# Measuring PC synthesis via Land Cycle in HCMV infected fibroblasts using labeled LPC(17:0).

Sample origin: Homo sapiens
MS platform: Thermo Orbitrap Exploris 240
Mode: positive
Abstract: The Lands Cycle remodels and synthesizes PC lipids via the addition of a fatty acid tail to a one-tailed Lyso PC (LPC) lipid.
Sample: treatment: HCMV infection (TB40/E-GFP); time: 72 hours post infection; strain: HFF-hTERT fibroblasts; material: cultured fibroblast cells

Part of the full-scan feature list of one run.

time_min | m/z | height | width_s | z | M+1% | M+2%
12.33 | 542.4262 | 1.5e5 | 74 | - | - | -
12.33 | 902.7627 | 1.4e5 | 3 | - | - | -
12.33 | 1710.5575 | 9.4e4 | 6 | - | - | -
12.33 | 1722.4662 | 9.1e4 | 3 | 1 | 119 | -
12.34 | 502.4101 | 1.7e5 | 14 | - | - | -
12.34 | 825.7308 | 9.6e4 | 7 | - | - | -
12.34 | 967.7371 | 8.6e4 | 5 | - | - | -
12.35 | 820.7753 | 4.1e5 | 8 | 1 | 54 | -
12.35 | 897.7309 | 3.9e5 | 6 | 1 | 63 | 32
12.35 | 682.6490 | 1.2e5 | 7 | - | - | -
12.35 | 440.3582 | 1.0e5 | 77 | - | - | -
12.35 | 560.4791 | 9.7e4 | 13 | - | - | -
12.35 | 537.1655 | 8.6e4 | 33 | - | - | -
12.35 | 940.7185 | 8.5e4 | 10 | - | - | -
12.36 | 738.7122 | 9.9e5 | 5 | 1 | 68 | -
12.36 | 926.8166 | 9.9e5 | 13 | - | - | -
12.36 | 1532.3570 | 4.0e5 | 6 | 1 | 142 | 85
12.36 | 950.8165 | 3.2e5 | 6 | 1 | 63 | -
12.36 | 949.7442 | 3.2e5 | 5 | 1 | 75 | -
12.36 | 741.5771 | 2.6e5 | 5 | 1 | 47 | -
12.36 | 612.1819 | 2.1e5 | 7 | - | - | -
12.36 | 954.7756 | 1.5e5 | 4 | 1 | 55 | -
12.36 | 251.1642 | 1.2e5 | 7 | - | - | -
12.36 | 782.7589 | 1.1e5 | 3 | - | - | -
12.36 | 1302.2098 | 1.0e5 | 4 | - | - | -
12.36 | 1741.5236 | 8.3e4 | 8 | 1 | 91 | -
12.37 | 710.6809 | 8.5e5 | 4 | 1 | 61 | -
12.37 | 880.8268 | 6.9e5 | 8 | - | - | -
12.37 | 927.9108 | 3.6e5 | 5 | 1 | 69 | 25
12.37 | 1975.7900 | 3.6e5 | 4 | 1 | 86 | -
12.37 | 724.6961 | 2.9e5 | 4 | 1 | 52 | -
12.37 | 1404.3313 | 2.5e5 | 3 | 1 | 61 | -
12.37 | 1019.9523 | 2.4e5 | 3 | - | - | -
12.37 | 1003.9423 | 2.0e5 | 18 | - | - | -
12.37 | 904.8668 | 1.9e5 | 10 | 1 | 63 | -
12.37 | 1303.2116 | 1.9e5 | 3 | - | - | -
12.37 | 1403.3275 | 1.5e5 | 4 | - | - | -
12.37 | 393.2908 | 1.5e5 | 3 | - | - | -
12.37 | 1735.5706 | 1.4e5 | 6 | - | - | -
12.37 | 696.6490 | 1.2e5 | 3 | - | - | -
12.37 | 1528.4041 | 1.1e5 | 4 | - | - | -
12.37 | 758.5672 | 1.0e5 | 8 | - | - | -
12.37 | 341.2687 | 9.3e4 | 20 | - | - | -
12.37 | 503.3561 | 8.0e4 | 6 | - | - | -
12.38 | 843.8169 | 8.9e5 | 5 | 1 | 62 | 20
12.38 | 1537.3874 | 1.7e5 | 6 | 1 | 86 | -
12.38 | 1974.7870 | 1.7e5 | 4 | - | - | -
12.38 | 1494.3419 | 1.6e5 | 4 | 1 | 125 | 77
12.38 | 257.2263 | 1.1e5 | 4 | - | - | -
12.38 | 212.2009 | 9.6e4 | 13 | - | - | -
12.38 | 835.2392 | 8.0e4 | 67 | - | - | -
12.39 | 689.5633 | 2.5e5 | 6 | 1 | 49 | -
12.39 | 858.7910 | 9.2e4 | 13 | - | - | -
12.40 | 843.7415 | 8.0e5 | 5 | 1 | 79 | 26
12.40 | 927.8205 | 7.9e5 | 14 | - | - | -
12.40 | 706.6495 | 1.7e5 | 5 | 1 | 66 | -
12.40 | 1004.9451 | 1.4e5 | 9 | - | - | -
12.40 | 660.4887 | 9.9e4 | 19 | - | - | -
12.40 | 997.8987 | 8.9e4 | 6 | - | - | -
12.40 | 966.7353 | 8.9e4 | 10 | - | - | -
12.41 | 998.9104 | 6.2e5 | 15 | 1 | 82 | -
12.41 | 603.5345 | 9.8e4 | 17 | - | - | -
12.41 | 964.8324 | 8.8e4 | 4 | - | - | -
12.41 | 1558.3723 | 8.6e4 | 5 | 1 | 130 | -
12.41 | 879.7405 | 8.6e4 | 13 | - | - | -
12.42 | 1010.9102 | 4.2e5 | 13 | 1 | 76 | -
12.42 | 847.7943 | 2.0e5 | 9 | - | - | -
12.42 | 931.7720 | 2.0e5 | 14 | 1 | 71 | -
12.42 | 1001.9240 | 1.3e5 | 6 | - | - | -
12.42 | 965.8366 | 9.2e4 | 3 | - | - | -
12.42 | 859.7157 | 9.0e4 | 5 | - | - | -
12.44 | 919.7725 | 2.9e5 | 9 | 1 | 70 | -
12.44 | 851.7477 | 9.4e4 | 7 | 1 | 80 | -
12.44 | 791.7469 | 8.5e4 | 3 | - | - | -
12.44 | 1521.3628 | 8.1e4 | 3 | - | - | -
12.45 | 944.8635 | 7.8e5 | 8 | 1 | 84 | -
12.45 | 892.8681 | 3.2e5 | 6 | 1 | 55 | -
12.45 | 813.7299 | 1.5e5 | 6 | - | - | -
12.45 | 744.6656 | 1.3e5 | 7 | 1 | 54 | -
12.46 | 912.8033 | 3.4e5 | 9 | 1 | 75 | -
12.46 | 923.7460 | 2.7e5 | 6 | 1 | 78 | 31
12.46 | 930.8836 | 1.6e5 | 10 | - | - | -
12.46 | 975.7592 | 1.0e5 | 7 | 1 | 65 | -
12.46 | 481.4250 | 9.3e4 | 10 | - | - | -
12.46 | 942.7752 | 8.4e4 | 5 | 1 | 92 | -
12.46 | 582.5499 | 8.3e4 | 7 | - | - | -
12.47 | 991.9417 | 1.1e6 | 8 | 1 | 63 | 22
12.47 | 911.8795 | 6.3e5 | 5 | 1 | 65 | 18
12.47 | 808.7750 | 5.5e5 | 6 | 1 | 49 | 21
12.47 | 778.7683 | 3.9e5 | 3 | 1 | 51 | 19
12.47 | 577.5187 | 2.2e5 | 5 | - | - | -
12.47 | 890.7612 | 2.0e5 | 4 | - | - | -
12.47 | 1036.9260 | 1.5e5 | 11 | 1 | 77 | -
12.47 | 1756.5470 | 1.2e5 | 3 | - | - | -
12.47 | 1749.5857 | 1.1e5 | 5 | 1 | 96 | 78
12.47 | 442.2951 | 8.9e4 | 40 | - | - | -
12.47 | 878.8521 | 8.2e4 | 6 | - | - | -
12.47 | 1721.5516 | 8.1e4 | 3 | 1 | 136 | -
12.47 | 366.3731 | 8.0e4 | 52 | - | - | -
12.48 | 885.7312 | 4.2e5 | 6 | - | - | -
12.48 | 886.7337 | 3.8e5 | 5 | 1 | 43 | -
12.48 | 846.7904 | 3.3e5 | 11 | - | - | -
12.48 | 1712.5720 | 2.0e5 | 3 | - | - | -
12.48 | 1717.5287 | 1.5e5 | 4 | 1 | 103 | -
12.48 | 537.1656 | 1.2e5 | 14 | 1 | 41 | -
12.48 | 371.1012 | 9.2e4 | 35 | - | - | -
12.48 | 954.7333 | 9.2e4 | 10 | 1 | 76 | -
12.49 | 694.6498 | 9.8e5 | 5 | 1 | 53 | 14
12.49 | 778.7408 | 5.2e5 | 5 | 1 | 52 | -
12.49 | 952.8331 | 3.5e5 | 8 | 1 | 85 | -
12.49 | 937.7437 | 3.0e5 | 6 | 1 | 74 | -
12.49 | 931.8874 | 1.1e5 | 10 | - | - | -
12.49 | 762.2183 | 9.3e4 | 20 | - | - | -
12.49 | 1546.3730 | 9.2e4 | 6 | 1 | 106 | -
12.49 | 299.0617 | 8.7e4 | 38 | - | - | -
12.50 | 699.6047 | 4.5e5 | 6 | 1 | 52 | -
12.50 | 764.7283 | 1.2e5 | 6 | - | - | -
12.50 | 578.5221 | 9.4e4 | 8 | - | - | -
12.50 | 383.3674 | 8.7e4 | 9 | - | - | -
12.50 | 939.8217 | 8.4e4 | 5 | - | - | -
12.52 | 1509.3605 | 2.3e5 | 4 | 1 | 72 | -
12.52 | 1508.3554 | 1.4e5 | 6 | - | - | -
12.52 | 760.5847 | 9.9e4 | 16 | - | - | -
12.52 | 409.1621 | 9.2e4 | 5 | - | - | -
12.53 | 656.6341 | 5.6e5 | 4 | 1 | 48 | -
12.53 | 1295.2334 | 2.1e5 | 3 | 1 | 114 | 47
12.53 | 698.6811 | 1.7e5 | 4 | - | - | -
12.53 | 968.7692 | 9.7e4 | 16 | - | - | -
12.53 | 467.2619 | 9.1e4 | 12 | - | - | -
12.54 | 740.7280 | 1.0e6 | 4 | 1 | 54 | 16
12.54 | 965.9264 | 8.7e5 | 5 | 1 | 67 | -
12.54 | 940.8319 | 4.5e5 | 9 | 1 | 87 | -
12.54 | 1300.1884 | 2.8e5 | 4 | 1 | 116 | 60
12.54 | 1025.9303 | 2.2e5 | 6 | 1 | 45 | -
12.54 | 1024.9256 | 1.9e5 | 10 | - | - | -
12.54 | 1535.3780 | 1.8e5 | 3 | 1 | 62 | -
12.54 | 726.7128 | 1.8e5 | 4 | 1 | 53 | -
12.54 | 908.8083 | 1.6e5 | 5 | 1 | 73 | -
12.54 | 992.9023 | 1.3e5 | 4 | 1 | 73 | -
12.54 | 1052.8657 | 8.4e4 | 7 | 1 | 78 | -
12.55 | 834.7907 | 1.0e6 | 8 | 1 | 60 | 21
12.55 | 901.8061 | 8.7e5 | 8 | - | - | -
12.55 | 918.8842 | 6.0e5 | 8 | 1 | 80 | -
12.55 | 1017.9580 | 1.4e5 | 9 | 1 | 66 | -
12.55 | 916.7790 | 1.4e5 | 3 | 1 | 57 | -
12.55 | 876.8370 | 1.0e5 | 7 | - | - | -
12.55 | 512.2641 | 8.6e4 | 8 | - | - | -
12.56 | 932.8637 | 1.0e6 | 6 | - | - | -
12.56 | 933.8664 | 1.0e6 | 7 | - | - | -
12.56 | 929.8357 | 9.8e5 | 12 | - | - | -
12.56 | 911.7460 | 2.7e5 | 6 | 1 | 82 | 39
12.56 | 880.8683 | 2.0e5 | 4 | 1 | 63 | -
12.56 | 466.2588 | 1.9e5 | 563 | - | - | -
12.56 | 963.7600 | 1.5e5 | 6 | 1 | 75 | -
12.56 | 945.7885 | 1.2e5 | 8 | - | - | -
12.56 | 905.8712 | 1.1e5 | 8 | - | - | -
12.56 | 801.7307 | 9.8e4 | 4 | - | - | -
12.56 | 517.4465 | 9.7e4 | 24 | - | - | -
12.56 | 660.4891 | 9.4e4 | 35 | - | - | -
12.56 | 884.8076 | 9.2e4 | 6 | - | - | -
12.57 | 839.7466 | 3.4e5 | 8 | 1 | 53 | 22
12.58 | 796.7756 | 2.8e5 | 4 | 1 | 63 | -
12.58 | 770.6801 | 1.0e5 | 4 | 1 | 71 | -
12.59 | 941.9266 | 1.1e6 | 4 | 1 | 64 | 25
12.59 | 1012.9260 | 5.7e5 | 12 | 1 | 80 | -
12.59 | 862.7865 | 4.0e5 | 5 | 1 | 57 | -
12.59 | 934.7913 | 1.9e5 | 9 | - | - | -
12.59 | 899.8799 | 1.5e5 | 4 | 1 | 54 | -
12.59 | 978.8481 | 1.0e5 | 18 | - | - | -
12.59 | 920.8935 | 9.7e4 | 7 | - | - | -
12.59 | 752.7280 | 8.7e4 | 7 | - | - | -
12.59 | 903.7409 | 8.2e4 | 6 | - | - | -
12.60 | 894.8488 | 1.1e6 | 4 | - | - | -
12.60 | 687.6052 | 6.6e5 | 5 | 1 | 50 | 15
12.60 | 682.6497 | 6.6e5 | 5 | 1 | 49 | 12
12.60 | 766.7437 | 5.0e5 | 6 | 1 | 58 | 13
12.60 | 873.7311 | 3.6e5 | 4 | 1 | 63 | 21
12.60 | 927.9106 | 2.9e5 | 4 | 1 | 45 | -
12.60 | 925.7438 | 2.2e5 | 4 | 1 | 43 | -
12.60 | 565.5188 | 2.0e5 | 4 | 1 | 36 | -
12.60 | 579.5344 | 1.3e5 | 15 | - | - | -
12.60 | 1318.1189 | 9.7e4 | 13 | - | - | -
12.60 | 1731.5420 | 8.7e4 | 3 | - | - | -
12.60 | 942.7340 | 8.2e4 | 8 | - | - | -
12.61 | 429.0886 | 8.8e4 | 31 | - | - | -
12.62 | 613.1823 | 8.8e4 | 43 | - | - | -
12.63 | 240.2686 | 1.9e5 | 6 | - | - | -
12.63 | 663.6060 | 9.9e4 | 7 | - | - | -
12.65 | 720.6654 | 5.0e5 | 4 | 1 | 51 | 16
12.65 | 860.8065 | 4.8e5 | 11 | 1 | 62 | 18
12.65 | 933.7881 | 2.8e5 | 10 | - | - | -
12.65 | 805.7630 | 2.6e5 | 5 | 1 | 36 | -
12.65 | 725.6208 | 2.5e5 | 4 | 1 | 48 | -
12.65 | 804.7589 | 2.5e5 | 5 | - | - | -
12.66 | 827.7465 | 3.7e5 | 7 | 1 | 76 | 19
12.67 | 953.9265 | 7.2e5 | 4 | 1 | 72 | -
12.67 | 921.7880 | 5.8e5 | 9 | 1 | 79 | 37
12.67 | 1005.9579 | 4.9e5 | 8 | 1 | 70 | 20
12.67 | 925.8951 | 3.9e5 | 4 | 1 | 58 | -
12.67 | 892.8685 | 1.9e5 | 5 | 1 | 52 | -
12.67 | 910.8230 | 1.8e5 | 4 | 1 | 63 | -
12.67 | 904.7784 | 1.6e5 | 5 | - | - | -
12.67 | 549.5237 | 1.1e5 | 13 | - | - | -
12.67 | 994.9161 | 8.8e4 | 8 | 1 | 72 | -
12.67 | 980.9019 | 8.2e4 | 7 | 1 | 57 | -
12.68 | 822.7910 | 1.1e6 | 6 | 1 | 50 | 20
12.68 | 888.8033 | 1.1e6 | 5 | 1 | 59 | -
12.68 | 906.8844 | 8.0e5 | 6 | 1 | 67 | 20
12.68 | 944.9004 | 3.0e5 | 10 | 1 | 62 | 14
12.68 | 951.7597 | 2.1e5 | 5 | 1 | 59 | -
12.68 | 865.7638 | 2.0e5 | 8 | 1 | 48 | -
12.68 | 591.5345 | 1.4e5 | 4 | 1 | 59 | -
12.68 | 966.8471 | 1.1e5 | 7 | 1 | 75 | -
12.69 | 899.7463 | 4.8e5 | 5 | 1 | 55 | 29
12.69 | 1740.6036 | 2.0e5 | 3 | 1 | 50 | -
12.69 | 1739.6023 | 1.2e5 | 4 | - | - | -
12.69 | 1744.5497 | 1.0e5 | 3 | 1 | 137 | 104
12.69 | 1260.9627 | 1.0e5 | 4 | - | - | -
12.69 | 941.7321 | 8.0e4 | 3 | - | - | -
12.69 | 873.8099 | 8.0e4 | 16 | - | - | -
12.69 | 896.8077 | 8.0e4 | 5 | 1 | 77 | -
12.71 | 959.8033 | 8.5e4 | 8 | - | - | -
12.73 | 266.2841 | 8.7e4 | 4 | - | - | -
12.74 | 872.8067 | 1.5e5 | 9 | - | - | -
12.75 | 914.8191 | 4.0e5 | 7 | 1 | 63 | -
12.75 | 954.8481 | 3.9e5 | 9 | 1 | 88 | -
12.75 | 1038.9417 | 2.4e5 | 6 | 1 | 79 | 41
12.75 | 980.9444 | 2.1e5 | 6 | - | - | -
12.75 | 890.8535 | 1.7e5 | 8 | 1 | 60 | -
12.75 | 831.7791 | 1.3e5 | 6 | 1 | 49 | -
12.75 | 922.8238 | 8.8e4 | 4 | - | - | -
12.75 | 923.8275 | 8.7e4 | 3 | - | - | -
12.75 | 1031.9736 | 8.6e4 | 9 | - | - | -
12.76 | 946.8789 | 6.2e5 | 6 | 1 | 90 | -
12.76 | 1026.9415 | 2.7e5 | 12 | 1 | 70 | -
12.76 | 925.7618 | 2.0e5 | 6 | 1 | 78 | 50
12.76 | 982.9167 | 1.0e5 | 5 | 1 | 46 | -
12.77 | 853.7620 | 7.2e5 | 9 | 1 | 53 | 17
12.77 | 754.7436 | 6.4e5 | 4 | 1 | 60 | 22
12.77 | 740.7277 | 1.4e5 | 4 | - | - | -
12.77 | 977.7753 | 1.1e5 | 5 | 1 | 71 | -
12.77 | 899.8257 | 1.0e5 | 6 | - | - | -
12.77 | 1563.4073 | 1.0e5 | 4 | - | - | -
12.77 | 688.1997 | 8.4e4 | 88 | - | - | -
12.78 | 670.6496 | 4.1e5 | 4 | 1 | 50 | -
12.78 | 815.7465 | 2.1e5 | 5 | 1 | 52 | -
12.78 | 1328.2208 | 1.3e5 | 3 | 1 | 112 | -
12.78 | 680.4801 | 8.1e4 | 30 | - | - | -
12.79 | 369.3516 | 1.2e6 | 8 | 1 | 31 | -
12.79 | 810.7907 | 5.5e5 | 5 | 1 | 54 | 21
12.79 | 894.8838 | 4.0e5 | 5 | 1 | 65 | 20
12.79 | 941.9269 | 2.5e5 | 6 | 1 | 70 | 25
12.79 | 913.8958 | 1.3e5 | 4 | 1 | 75 | -
12.79 | 1524.3890 | 1.1e5 | 4 | 1 | 144 | 85
12.79 | 880.8679 | 9.4e4 | 6 | 1 | 71 | -
12.80 | 908.8639 | 7.7e5 | 5 | - | - | -
12.80 | 887.7463 | 2.4e5 | 5 | 1 | 69 | 31
12.80 | 887.8255 | 1.2e5 | 11 | - | - | -
12.80 | 898.8227 | 1.2e5 | 6 | - | - | -
12.80 | 580.5384 | 1.1e5 | 4 | - | - | -
12.80 | 746.6811 | 1.0e5 | 7 | - | - | -
12.80 | 1247.9612 | 8.4e4 | 3 | - | - | -
12.81 | 579.5344 | 1.6e5 | 6 | - | - | -
12.81 | 939.7608 | 1.5e5 | 4 | 1 | 54 | -
12.81 | 947.8032 | 9.3e4 | 11 | 1 | 91 | -
12.83 | 942.8481 | 4.6e5 | 12 | 1 | 77 | -
12.83 | 738.7125 | 9.0e4 | 4 | - | - | -
12.84 | 696.6655 | 9.3e5 | 4 | 1 | 50 | 12
12.84 | 1015.9458 | 9.1e5 | 8 | - | - | -
12.84 | 701.6207 | 9.0e5 | 4 | 1 | 51 | 13
12.84 | 780.7593 | 7.0e5 | 5 | 1 | 69 | 17
12.84 | 935.8036 | 3.8e5 | 9 | 1 | 78 | -
12.84 | 886.8221 | 2.0e5 | 11 | - | - | -
12.84 | 1019.9734 | 2.0e5 | 9 | 1 | 78 | 35
12.84 | 766.7437 | 1.2e5 | 5 | 1 | 63 | -
12.86 | 875.8248 | 2.6e5 | 11 | - | - | -
12.88 | 841.7621 | 1.1e6 | 7 | 1 | 62 | 21
12.88 | 932.8561 | 5.0e5 | 9 | - | - | -
12.88 | 563.5399 | 2.4e5 | 11 | 1 | 43 | -
12.88 | 878.8537 | 2.3e5 | 8 | 1 | 79 | -
12.88 | 819.7797 | 1.3e5 | 6 | 1 | 78 | -
12.88 | 994.9164 | 1.1e5 | 6 | 1 | 97 | -
12.88 | 924.8385 | 1.1e5 | 6 | 1 | 60 | -
12.88 | 937.8104 | 9.5e4 | 9 | - | - | -
12.89 | 1014.9419 | 1.2e6 | 9 | - | - | -
12.89 | 981.9577 | 1.1e6 | 6 | 1 | 71 | 28
12.89 | 935.8805 | 6.1e5 | 9 | - | - | -
12.89 | 906.8847 | 5.6e5 | 7 | 1 | 58 | -
12.89 | 874.8224 | 4.4e5 | 11 | - | - | -
12.89 | 1016.9494 | 4.2e5 | 9 | - | - | -
12.89 | 958.9163 | 3.3e5 | 9 | 1 | 82 | -
12.89 | 967.9423 | 2.6e5 | 6 | 1 | 75 | -
12.89 | 677.6207 | 2.0e5 | 4 | 1 | 46 | -
12.89 | 910.8236 | 1.7e5 | 5 | 1 | 59 | -
12.89 | 968.8635 | 1.3e5 | 10 | 1 | 93 | -
12.89 | 915.7745 | 9.5e4 | 5 | - | - | -
12.89 | 1008.9321 | 8.1e4 | 6 | 1 | 70 | -
12.90 | 254.2843 | 3.1e5 | 4 | 1 | 18 | -
12.91 | 806.7971 | 9.1e5 | 6 | 1 | 66 | 17
12.91 | 934.8779 | 5.1e5 | 6 | - | - | -
12.91 | 879.7780 | 1.9e5 | 9 | 1 | 61 | -
12.91 | 981.8674 | 1.6e5 | 15 | - | - | -
12.91 | 913.7620 | 1.3e5 | 6 | 1 | 77 | -
12.91 | 772.6972 | 8.3e4 | 5 | 1 | 72 | -
12.92 | 970.9160 | 1.2e5 | 17 | 1 | 77 | -
12.92 | 905.7567 | 8.6e4 | 55 | - | - | -
12.94 | 863.8254 | 1.0e6 | 8 | 1 | 33 | 7
12.94 | 867.7778 | 6.7e5 | 9 | - | - | -
12.94 | 923.8801 | 6.1e5 | 9 | 1 | 65 | 22
12.94 | 1007.9733 | 4.6e5 | 7 | 1 | 63 | 24
12.94 | 904.8697 | 1.5e5 | 8 | 1 | 81 | -
12.95 | 928.8344 | 1.8e5 | 8 | 1 | 73 | -
12.97 | 1002.9419 | 1.2e6 | 7 | 1 | 88 | 36
12.97 | 923.8040 | 4.3e5 | 7 | 1 | 80 | 30
12.97 | 868.7814 | 4.2e5 | 8 | 1 | 31 | -
12.97 | 722.6813 | 1.7e5 | 7 | 1 | 67 | -
12.97 | 727.6362 | 1.3e5 | 6 | 1 | 59 | -
12.97 | 806.7737 | 1.0e5 | 4 | - | - | -
12.98 | 807.7752 | 1.5e5 | 4 | 1 | 50 | -
12.98 | 961.8190 | 8.3e4 | 9 | - | - | -
12.99 | 947.9192 | 9.3e5 | 8 | 1 | 33 | -
12.99 | 996.9320 | 1.5e5 | 5 | 1 | 78 | -
12.99 | 866.8536 | 1.3e5 | 3 | 1 | 77 | -
12.99 | 1345.1459 | 1.2e5 | 18 | - | - | -
13.00 | 950.9103 | 9.2e5 | 6 | 1 | 69 | 26
13.00 | 829.7621 | 7.4e5 | 4 | 1 | 46 | 15
13.00 | 922.8783 | 4.9e5 | 4 | - | - | -
13.00 | 956.8639 | 4.4e5 | 12 | 1 | 75 | -
13.00 | 969.9577 | 3.8e5 | 4 | 1 | 60 | 22
13.00 | 885.8640 | 3.3e5 | 5 | 1 | 73 | 21
13.00 | 894.8847 | 2.9e5 | 4 | 1 | 74 | 22
13.00 | 1040.9577 | 2.4e5 | 9 | 1 | 78 | -
13.00 | 551.5398 | 1.9e5 | 6 | 1 | 53 | -
13.00 | 917.7937 | 9.6e4 | 6 | - | - | -
13.01 | 885.7882 | 1.0e6 | 5 | 1 | 68 | 22
13.01 | 912.8383 | 1.7e5 | 6 | 1 | 83 | -
13.01 | 901.7626 | 1.1e5 | 4 | 1 | 76 | -
13.01 | 689.6208 | 9.6e4 | 4 | 1 | 55 | -
13.03 | 905.7931 | 1.6e5 | 6 | 1 | 52 | -
13.04 | 900.8382 | 3.1e5 | 8 | 1 | 67 | 15
13.04 | 984.9321 | 2.1e5 | 8 | 1 | 74 | -
13.05 | 944.8638 | 6.7e5 | 8 | 1 | 66 | 37
13.05 | 949.8198 | 1.4e5 | 8 | 1 | 76 | 36
13.05 | 1033.9889 | 1.2e5 | 6 | 1 | 66 | -
13.07 | 920.9000 | 6.9e5 | 6 | 1 | 61 | -
13.07 | 1028.9576 | 4.5e5 | 8 | 1 | 84 | 33
13.07 | 892.8690 | 3.5e5 | 6 | 1 | 65 | -
13.07 | 888.8376 | 3.3e5 | 11 | 1 | 73 | -
13.07 | 995.9732 | 3.1e5 | 6 | 1 | 53 | 32
13.07 | 949.8958 | 2.9e5 | 9 | - | - | -
13.07 | 972.9317 | 2.5e5 | 12 | 1 | 70 | 23
13.07 | 715.6362 | 1.7e5 | 5 | 1 | 68 | -
13.07 | 794.7750 | 1.7e5 | 4 | 1 | 68 | -
13.07 | 577.5555 | 1.4e5 | 9 | 1 | 49 | -
13.07 | 893.7942 | 1.4e5 | 11 | 1 | 66 | -
13.07 | 916.8331 | 1.1e5 | 6 | 1 | 78 | -
13.07 | 1346.1498 | 9.3e4 | 20 | 1 | 100 | 97
13.07 | 662.6082 | 8.7e4 | 28 | - | - | -
13.08 | 911.8795 | 3.9e5 | 6 | 1 | 60 | 28
13.08 | 948.8917 | 2.0e5 | 6 | - | - | -
13.08 | 710.6811 | 1.6e5 | 4 | 1 | 53 | -
13.08 | 871.7491 | 1.2e5 | 6 | - | - | -
13.10 | 911.8039 | 4.9e5 | 6 | 1 | 66 | 23
13.10 | 976.9263 | 3.7e5 | 6 | - | - | -
13.10 | 833.7950 | 2.6e5 | 6 | 1 | 47 | -
13.10 | 753.6521 | 1.6e5 | 6 | 1 | 77 | -
13.11 | 748.6969 | 3.1e5 | 5 | 1 | 66 | -
13.11 | 832.7908 | 2.5e5 | 4 | - | - | -
13.15 | 881.7934 | 5.2e5 | 8 | 1 | 61 | 16
13.15 | 937.8951 | 3.2e5 | 8 | 1 | 61 | 21
13.15 | 1021.9886 | 1.8e5 | 7 | 1 | 76 | 31
13.15 | 974.9064 | 1.2e5 | 7 | - | - | -
13.15 | 971.8828 | 1.1e5 | 11 | - | - | -
13.15 | 918.8852 | 1.1e5 | 6 | 1 | 56 | -
13.16 | 932.8641 | 1.1e6 | 7 | 1 | 72 | 31
13.16 | 876.8375 | 1.0e6 | 8 | 1 | 61 | 20
13.16 | 960.9316 | 9.3e5 | 8 | 1 | 67 | 20
13.16 | 1016.9577 | 7.7e5 | 7 | 1 | 96 | 37
13.16 | 937.8198 | 2.7e5 | 7 | 1 | 83 | 32
13.16 | 850.7857 | 9.4e4 | 44 | - | - | -
13.19 | 821.7956 | 1.7e5 | 5 | 1 | 73 | -
13.19 | 859.8095 | 9.8e4 | 6 | - | - | -
13.20 | 908.9000 | 5.5e5 | 4 | 1 | 63 | 20
13.20 | 978.9422 | 5.4e5 | 5 | 1 | 78 | 35
13.20 | 565.5548 | 3.0e5 | 5 | 1 | 39 | -
13.20 | 880.8694 | 2.7e5 | 4 | 1 | 71 | 25
13.20 | 551.5398 | 2.0e5 | 5 | 1 | 43 | -
13.20 | 970.8792 | 1.6e5 | 11 | - | - | -
13.20 | 899.8798 | 1.2e5 | 4 | 1 | 61 | -
13.20 | 894.8846 | 1.2e5 | 4 | 1 | 56 | -
13.20 | 983.9732 | 1.1e5 | 4 | 1 | 57 | -
13.20 | 859.7523 | 9.6e4 | 4 | 1 | 63 | -
13.21 | 894.8490 | 7.2e5 | 5 | 1 | 64 | 23
13.21 | 899.7905 | 1.6e5 | 33 | - | - | -
13.21 | 999.9504 | 1.5e5 | 7 | 1 | 38 | -
13.21 | 936.8918 | 1.1e5 | 8 | - | - | -
13.22 | 774.7128 | 1.1e5 | 6 | 1 | 59 | -
13.24 | 914.8535 | 2.5e5 | 6 | 1 | 62 | 20
13.24 | 919.8092 | 1.2e5 | 6 | 1 | 53 | -
13.25 | 958.8794 | 5.5e5 | 10 | 1 | 74 | -
